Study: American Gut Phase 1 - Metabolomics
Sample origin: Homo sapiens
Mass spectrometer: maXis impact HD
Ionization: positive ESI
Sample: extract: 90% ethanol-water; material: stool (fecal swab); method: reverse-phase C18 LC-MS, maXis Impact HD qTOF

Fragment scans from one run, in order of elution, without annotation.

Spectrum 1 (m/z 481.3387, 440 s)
283.263 | 100
284.266 | 21
89.059 | 21
133.086 | 19
177.110 | 16
479.336 | 11

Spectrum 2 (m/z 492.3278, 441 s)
283.262 | 100
284.267 | 29
89.061 | 12
133.085 | 11
166.090 | 7
399.275 | 5
435.317 | 4

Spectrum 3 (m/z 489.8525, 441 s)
283.264 | 100
284.265 | 28
488.299 | 12
133.087 | 11
89.061 | 10
239.234 | 7
131.077 | 6
171.139 | 5
188.103 | 5
285.274 | 5

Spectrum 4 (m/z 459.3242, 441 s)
283.263 | 100
457.351 | 51
133.087 | 22
89.060 | 21
284.265 | 19
310.310 | 13
177.111 | 9
239.239 | 7
83.087 | 6
137.129 | 5

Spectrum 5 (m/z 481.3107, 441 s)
283.263 | 100
481.309 | 49
284.267 | 20
133.084 | 16
89.059 | 10
177.114 | 6
240.242 | 6
479.330 | 5
239.238 | 5

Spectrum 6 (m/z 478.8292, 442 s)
283.263 | 100
89.060 | 16
284.266 | 14
177.111 | 11
239.237 | 8
133.087 | 6
155.101 | 4

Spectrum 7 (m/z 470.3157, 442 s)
283.265 | 100
284.264 | 29
470.321 | 14
89.059 | 11
322.309 | 11
188.073 | 8
239.236 | 8
133.087 | 7
205.095 | 5
159.096 | 5

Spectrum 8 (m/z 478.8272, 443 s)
283.263 | 100
89.059 | 25
133.085 | 22
284.263 | 15
221.136 | 8
470.322 | 6
177.112 | 6
109.103 | 6
98.986 | 5
377.219 | 4

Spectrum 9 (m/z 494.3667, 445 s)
255.233 | 100
89.061 | 18
283.260 | 16
133.088 | 16
494.373 | 13
168.119 | 9
463.291 | 9
85.101 | 9
199.123 | 9
255.895 | 9

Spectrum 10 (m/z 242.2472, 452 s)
153.128 | 100
85.098 | 97

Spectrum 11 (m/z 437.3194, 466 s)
437.325 | 100
98.984 | 15
298.275 | 1
165.093 | 1
135.114 | 1
123.114 | 1
311.300 | 1
181.100 | 1
177.110 | 1
279.234 | 1

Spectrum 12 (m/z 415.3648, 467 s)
151.074 | 100
309.279 | 47
191.104 | 18
205.118 | 10
177.089 | 8
310.280 | 6
152.080 | 6
81.071 | 5
83.084 | 4
165.095 | 4

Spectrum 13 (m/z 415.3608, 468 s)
151.076 | 100
309.279 | 23
191.107 | 21
205.123 | 7
152.081 | 7
177.085 | 6
310.279 | 5

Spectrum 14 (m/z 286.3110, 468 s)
286.311 | 100
284.298 | 12
126.139 | 4
85.102 | 4
266.252 | 4
126.097 | 3
245.268 | 2
180.178 | 2
84.089 | 2
179.146 | 2

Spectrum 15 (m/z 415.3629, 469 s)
151.075 | 100
191.106 | 17
309.278 | 16
310.287 | 7
165.093 | 5
95.085 | 4

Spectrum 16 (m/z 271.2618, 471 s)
125.098 | 100
109.099 | 53

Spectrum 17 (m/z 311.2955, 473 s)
311.297 | 100
177.159 | 13
213.153 | 12
147.120 | 12
135.116 | 10
273.266 | 10
89.059 | 9
95.084 | 9
128.102 | 8
309.691 | 8

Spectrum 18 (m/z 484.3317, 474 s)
311.293 | 100
312.295 | 21
481.351 | 6
89.061 | 5
351.203 | 5
144.077 | 4
265.158 | 4
267.272 | 4

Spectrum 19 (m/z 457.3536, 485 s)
311.293 | 100
457.355 | 86
120.080 | 18
312.293 | 14
309.269 | 12
109.104 | 9
239.201 | 9
161.138 | 8
295.249 | 8
455.336 | 8

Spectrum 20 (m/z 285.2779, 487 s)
285.280 | 100
99.117 | 35
83.084 | 33
97.103 | 31
153.042 | 28
266.187 | 25
117.090 | 23
139.110 | 21
248.251 | 21
85.104 | 20

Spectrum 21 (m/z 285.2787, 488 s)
285.280 | 100
85.104 | 22
95.085 | 20
89.060 | 19
280.254 | 18
117.091 | 16
283.282 | 16
81.074 | 13
151.157 | 12
104.076 | 11

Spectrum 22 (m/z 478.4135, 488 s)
311.295 | 100
312.300 | 19
461.383 | 15

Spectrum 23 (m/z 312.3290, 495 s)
293.284 | 100
125.131 | 71
156.068 | 71
205.206 | 71
242.090 | 69
270.243 | 69
309.977 | 69
257.228 | 65
110.101 | 61
113.130 | 61

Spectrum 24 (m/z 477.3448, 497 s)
311.294 | 100
312.297 | 36
297.334 | 10
133.085 | 10
313.296 | 8
188.097 | 7
201.129 | 7
458.443 | 7
124.082 | 6
166.094 | 5

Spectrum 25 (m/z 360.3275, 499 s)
360.327 | 100
358.320 | 12
341.284 | 7
81.035 | 7
146.086 | 7
290.258 | 6
177.130 | 5
243.212 | 5
268.297 | 5
263.266 | 5

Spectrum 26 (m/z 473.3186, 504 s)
361.192 | 100
473.321 | 63
305.129 | 40
417.256 | 36
249.067 | 35
362.201 | 16
418.262 | 14
306.133 | 11
471.328 | 10
250.072 | 8

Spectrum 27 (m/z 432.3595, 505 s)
191.105 | 100
432.360 | 81
98.985 | 30
189.091 | 27
152.084 | 22
164.087 | 18
109.104 | 17
151.073 | 17
192.111 | 15
213.005 | 13

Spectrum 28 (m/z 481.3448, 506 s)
481.350 | 100
311.303 | 15
163.146 | 11
418.411 | 10
419.348 | 9
479.383 | 9
462.276 | 8
257.193 | 8
117.091 | 8
131.072 | 8

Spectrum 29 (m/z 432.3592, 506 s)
432.357 | 100
191.108 | 75
98.985 | 57
164.084 | 52
151.073 | 28
152.082 | 20
192.106 | 20
109.102 | 20
189.090 | 17
190.101 | 12

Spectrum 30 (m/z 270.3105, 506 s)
99.118 | 100
85.100 | 91
98.102 | 91
104.071 | 63

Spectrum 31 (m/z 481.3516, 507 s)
481.356 | 100
479.329 | 12
479.362 | 12
154.055 | 10
283.153 | 10
79.054 | 10
130.060 | 10
148.048 | 10
345.312 | 10
91.048 | 9

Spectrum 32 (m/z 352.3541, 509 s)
350.340 | 100
352.357 | 72
350.186 | 15
350.292 | 12
125.129 | 10
159.100 | 10
171.114 | 10
332.279 | 10
100.077 | 9
282.315 | 9

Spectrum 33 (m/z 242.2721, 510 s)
77.004 | 100
86.022 | 74

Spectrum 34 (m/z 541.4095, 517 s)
541.408 | 100
142.025 | 6
539.431 | 5
309.329 | 5
538.408 | 4
277.218 | 4
311.337 | 4
88.040 | 4
214.107 | 4
173.153 | 4

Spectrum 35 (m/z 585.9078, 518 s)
227.200 | 100
228.204 | 17
585.908 | 16
582.400 | 15
465.405 | 9
183.176 | 8
583.463 | 7
283.263 | 7
583.419 | 7
133.088 | 6

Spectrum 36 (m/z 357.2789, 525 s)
357.282 | 100
243.204 | 25
215.179 | 21
175.153 | 14
159.120 | 13
261.177 | 12
355.346 | 12
247.168 | 10
148.125 | 10
97.101 | 9

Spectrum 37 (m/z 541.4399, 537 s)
541.442 | 100
539.427 | 59
87.047 | 16
253.149 | 10
283.286 | 9
254.894 | 9
104.072 | 9
117.100 | 8
538.541 | 8
214.163 | 7

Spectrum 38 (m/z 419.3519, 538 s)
153.055 | 100
419.347 | 76
154.059 | 25
227.191 | 12
370.354 | 10
228.217 | 9
273.264 | 9
327.734 | 9
166.038 | 8
163.056 | 8

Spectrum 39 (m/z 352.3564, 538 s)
352.355 | 100
312.329 | 14
193.810 | 13
217.103 | 8
334.312 | 8
227.174 | 8
90.063 | 8
234.158 | 8
349.181 | 7
109.073 | 7

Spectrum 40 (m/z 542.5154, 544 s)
542.517 | 100
524.504 | 57
525.502 | 20
270.275 | 19
252.268 | 11
506.490 | 8
254.247 | 8
288.288 | 5
507.503 | 5
526.510 | 5

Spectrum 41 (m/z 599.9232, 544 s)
255.231 | 100
227.200 | 64
599.923 | 42
597.441 | 27
131.069 | 22
87.045 | 14
229.208 | 14
256.243 | 12
500.328 | 11
278.283 | 10

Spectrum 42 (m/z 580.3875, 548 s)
580.387 | 100
255.233 | 38
277.215 | 36
295.227 | 27
578.410 | 12
296.229 | 9
215.144 | 9
81.030 | 8
165.131 | 8
562.478 | 8

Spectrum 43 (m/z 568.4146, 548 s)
310.311 | 100
282.280 | 86
565.567 | 77
311.314 | 35
566.568 | 33
309.328 | 21
283.282 | 18
117.092 | 17
281.296 | 17
299.302 | 15

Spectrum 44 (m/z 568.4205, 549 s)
310.307 | 100
565.566 | 98
282.280 | 89
566.568 | 38
311.314 | 34
175.132 | 25
283.279 | 20
327.337 | 19
309.327 | 18
117.091 | 18

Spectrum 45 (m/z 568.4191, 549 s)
310.310 | 100
282.277 | 88
565.570 | 85
566.567 | 32
299.304 | 25
283.283 | 24
117.092 | 24
281.299 | 23
311.312 | 22
309.327 | 19

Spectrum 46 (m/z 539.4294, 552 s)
539.428 | 100
252.271 | 22
537.531 | 20
282.280 | 18
506.495 | 16
536.359 | 16
281.294 | 14
87.046 | 9
536.866 | 9
266.290 | 9

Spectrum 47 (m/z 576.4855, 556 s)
227.200 | 100
228.205 | 18
283.259 | 15
576.485 | 13
255.233 | 7
171.136 | 6
117.092 | 5
199.167 | 4

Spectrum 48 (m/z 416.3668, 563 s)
416.365 | 100
151.075 | 90
191.108 | 24
150.068 | 20
123.078 | 13
414.385 | 9
152.080 | 9
189.128 | 7
177.092 | 7
205.126 | 7

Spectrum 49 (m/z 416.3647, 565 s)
416.364 | 100
151.076 | 64
191.106 | 15
152.079 | 7
205.123 | 7
177.089 | 7
150.068 | 7
164.084 | 3

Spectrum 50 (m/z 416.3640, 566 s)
416.364 | 100
151.075 | 74
191.108 | 9
150.066 | 9
152.080 | 9
177.090 | 8
205.121 | 6
192.112 | 4
149.096 | 3

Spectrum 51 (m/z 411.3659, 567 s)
411.366 | 100
109.064 | 10
83.049 | 9
145.098 | 9
135.081 | 9
151.070 | 9
409.347 | 8
97.066 | 8
123.080 | 7
204.187 | 6

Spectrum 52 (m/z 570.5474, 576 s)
570.549 | 100
552.530 | 50
284.291 | 31
553.537 | 30
302.303 | 28
266.251 | 22
534.548 | 19
266.286 | 17
535.535 | 15
152.990 | 10

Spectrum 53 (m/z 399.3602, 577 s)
399.364 | 100
97.067 | 11
201.161 | 10
109.065 | 10
299.166 | 7
83.050 | 7
98.080 | 7
397.341 | 7
122.106 | 6
131.086 | 5

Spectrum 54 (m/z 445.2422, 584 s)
445.244 | 100
443.295 | 38
443.329 | 20
399.233 | 19
386.273 | 12
289.299 | 11
151.074 | 10
162.116 | 8
341.189 | 8
430.346 | 8

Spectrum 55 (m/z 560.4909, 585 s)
255.233 | 100
227.201 | 90
87.047 | 51
395.386 | 49
124.089 | 38
457.278 | 38
256.231 | 33
84.043 | 32
107.963 | 29
498.399 | 28

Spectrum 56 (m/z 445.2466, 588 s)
443.336 | 100
443.296 | 76
399.247 | 70
95.087 | 52
131.069 | 38
341.192 | 38
85.100 | 30
400.244 | 30
275.123 | 27
412.000 | 21

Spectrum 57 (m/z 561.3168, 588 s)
561.322 | 100
559.379 | 77
282.287 | 13
548.547 | 8
559.099 | 8
375.118 | 8
168.076 | 6
429.266 | 6
124.088 | 6
173.089 | 6

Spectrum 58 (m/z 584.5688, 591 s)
566.553 | 100
298.308 | 55
567.558 | 35
280.304 | 35
548.538 | 23
582.493 | 17
303.214 | 17
582.376 | 16
429.366 | 16
121.119 | 15

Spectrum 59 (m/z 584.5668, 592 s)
584.566 | 100
567.552 | 44
566.551 | 42
280.297 | 35
298.312 | 35
268.264 | 20
549.541 | 18
299.314 | 15
582.884 | 14
267.878 | 13

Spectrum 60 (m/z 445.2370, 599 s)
445.240 | 100
443.331 | 42
443.305 | 30
399.235 | 14
341.199 | 14
438.050 | 10
342.199 | 7
234.135 | 7
387.354 | 7
359.024 | 6

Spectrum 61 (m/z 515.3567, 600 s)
284.276 | 100
194.815 | 94
513.369 | 83
512.512 | 75
89.058 | 72
512.402 | 64
133.977 | 58
513.339 | 58
87.046 | 56
507.589 | 56

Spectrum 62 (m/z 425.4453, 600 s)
423.457 | 100
200.200 | 57
133.090 | 47
380.414 | 46
123.116 | 43
423.410 | 42
284.286 | 38
423.363 | 37
172.167 | 33
201.205 | 30

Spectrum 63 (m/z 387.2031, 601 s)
387.198 | 100
341.196 | 33
385.298 | 12
203.017 | 9
174.989 | 8
385.271 | 8
198.168 | 6

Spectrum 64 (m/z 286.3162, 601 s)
85.102 | 100
258.884 | 61
279.906 | 56
216.923 | 52
97.096 | 44
261.897 | 43
211.086 | 39

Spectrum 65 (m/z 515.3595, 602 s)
515.356 | 100
513.393 | 14
512.348 | 10
467.381 | 8
513.473 | 7
252.982 | 6
169.084 | 6
470.303 | 6
391.161 | 5
293.946 | 4

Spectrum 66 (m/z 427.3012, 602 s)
424.444 | 100
425.451 | 88
165.100 | 57
303.240 | 48
376.213 | 43
200.205 | 37
145.145 | 27
261.181 | 25
165.081 | 23

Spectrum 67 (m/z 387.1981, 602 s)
387.201 | 100
341.199 | 20
385.295 | 12
371.226 | 8
299.137 | 8
369.394 | 7
385.242 | 6
223.061 | 6
87.043 | 5
147.114 | 4

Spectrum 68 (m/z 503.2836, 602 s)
503.282 | 100
457.274 | 23
501.417 | 13
458.271 | 13
183.065 | 12
311.295 | 12
255.234 | 10
482.990 | 10
227.201 | 9
416.229 | 8

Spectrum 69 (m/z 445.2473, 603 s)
445.242 | 100
443.333 | 23
443.303 | 16
139.074 | 5
183.113 | 5
443.243 | 5
154.091 | 5
399.241 | 4
243.122 | 4
428.358 | 3

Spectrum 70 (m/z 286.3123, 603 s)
286.310 | 100
85.101 | 12
281.899 | 10
213.987 | 9
263.899 | 9
270.138 | 6
261.898 | 4

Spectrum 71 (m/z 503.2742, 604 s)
227.101 | 100
399.236 | 95
457.279 | 93
501.382 | 82
501.332 | 80
457.316 | 77
486.356 | 75
501.272 | 61
157.079 | 55
168.083 | 55

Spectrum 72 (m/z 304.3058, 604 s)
161.136 | 100
251.882 | 83

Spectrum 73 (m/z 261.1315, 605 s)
261.131 | 100
206.110 | 15
116.973 | 7
115.967 | 6
234.113 | 5

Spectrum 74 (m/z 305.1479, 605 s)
174.012 | 100
80.050 | 85
303.136 | 72
303.297 | 49

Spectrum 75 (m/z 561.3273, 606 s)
561.326 | 100
264.268 | 97
559.385 | 93
559.523 | 25
546.524 | 25
282.279 | 9
385.782 | 9
183.064 | 8
261.228 | 8
515.302 | 8

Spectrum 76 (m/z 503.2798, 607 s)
503.284 | 100
457.271 | 12
501.340 | 7
458.288 | 6
452.360 | 6
399.242 | 5
87.043 | 5
198.226 | 4
201.109 | 4
486.327 | 4

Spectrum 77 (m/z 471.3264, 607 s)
471.327 | 100
428.789 | 8
468.428 | 7
468.481 | 7
212.235 | 6
425.268 | 5
468.345 | 5
469.447 | 5
379.308 | 4
458.827 | 4

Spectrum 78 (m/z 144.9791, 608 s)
121.966 | 100
144.983 | 26
131.962 | 13

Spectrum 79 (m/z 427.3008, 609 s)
427.301 | 100
425.280 | 9
160.111 | 7
198.127 | 7
385.341 | 6
170.156 | 6
149.097 | 5
257.236 | 5
205.121 | 5

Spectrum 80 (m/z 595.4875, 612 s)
595.487 | 100
198.125 | 11
593.341 | 10
593.416 | 10
581.322 | 10
239.149 | 9
552.302 | 9
456.324 | 9
579.554 | 9
310.309 | 8

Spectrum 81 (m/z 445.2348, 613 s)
445.241 | 100
443.332 | 27
399.236 | 16
119.082 | 7
442.439 | 6
180.099 | 5
359.015 | 5
397.189 | 5
283.152 | 4
438.501 | 4

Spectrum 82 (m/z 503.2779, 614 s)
503.284 | 100
298.021 | 9
214.144 | 8
500.370 | 8
501.350 | 8
251.044 | 8
279.229 | 7
457.274 | 7
133.971 | 6
341.099 | 5

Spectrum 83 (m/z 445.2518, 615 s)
443.328 | 100
443.288 | 47
180.106 | 42
341.185 | 37
443.250 | 34
399.237 | 32
442.463 | 28
225.042 | 21

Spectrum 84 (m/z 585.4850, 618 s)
585.482 | 100
582.885 | 6
283.256 | 6
255.229 | 5
227.203 | 5
305.244 | 4
89.060 | 3
320.326 | 3
284.261 | 3
202.087 | 2

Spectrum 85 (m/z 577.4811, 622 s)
577.477 | 100
574.366 | 29
575.376 | 24
575.414 | 20
111.119 | 18
171.136 | 16
221.194 | 14
575.519 | 13
127.134 | 12
241.146 | 12

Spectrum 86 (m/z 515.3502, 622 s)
265.073 | 100
507.957 | 86
510.236 | 65
327.114 | 57
287.150 | 53
373.167 | 45
427.267 | 45
287.082 | 41
429.186 | 41
469.307 | 41

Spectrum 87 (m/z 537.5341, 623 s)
282.281 | 100
537.531 | 52
283.282 | 25
299.309 | 19
281.294 | 9
281.134 | 7
250.243 | 7
489.806 | 7
129.094 | 6
355.060 | 6

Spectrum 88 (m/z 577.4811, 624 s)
577.484 | 100
575.381 | 20
284.277 | 12
474.417 | 12
504.276 | 12
266.289 | 10
245.222 | 10
181.089 | 10
137.130 | 9
284.711 | 9

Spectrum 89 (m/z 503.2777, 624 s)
503.284 | 100
457.279 | 25
337.801 | 7
437.223 | 6
501.315 | 6
168.081 | 5
178.807 | 5
501.349 | 5
228.049 | 5
315.271 | 5

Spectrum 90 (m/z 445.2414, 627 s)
445.242 | 100
443.294 | 20
443.340 | 17
399.228 | 12
353.239 | 9
443.251 | 8
187.028 | 7
426.313 | 6
425.315 | 6
443.208 | 5

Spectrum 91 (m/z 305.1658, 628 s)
148.168 | 100
85.098 | 72
120.082 | 64
303.139 | 61

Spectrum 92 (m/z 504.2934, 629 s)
504.291 | 100
501.340 | 53
457.264 | 48
416.245 | 31
249.137 | 29
165.085 | 28
111.083 | 27
501.444 | 24
312.289 | 23
338.979 | 22

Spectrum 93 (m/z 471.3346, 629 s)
471.330 | 100
469.310 | 8
293.136 | 6
468.232 | 4
468.278 | 4
469.416 | 4
353.134 | 4
401.000 | 3

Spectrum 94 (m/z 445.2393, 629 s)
445.240 | 100
443.283 | 17
443.332 | 12
209.156 | 7
298.991 | 7
226.112 | 6
421.992 | 6
425.305 | 6
442.445 | 5

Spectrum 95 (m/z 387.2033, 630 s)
387.201 | 100
385.249 | 25
153.128 | 8
342.211 | 8
280.053 | 7
185.006 | 6
341.175 | 6
308.963 | 6
371.236 | 5
385.298 | 4
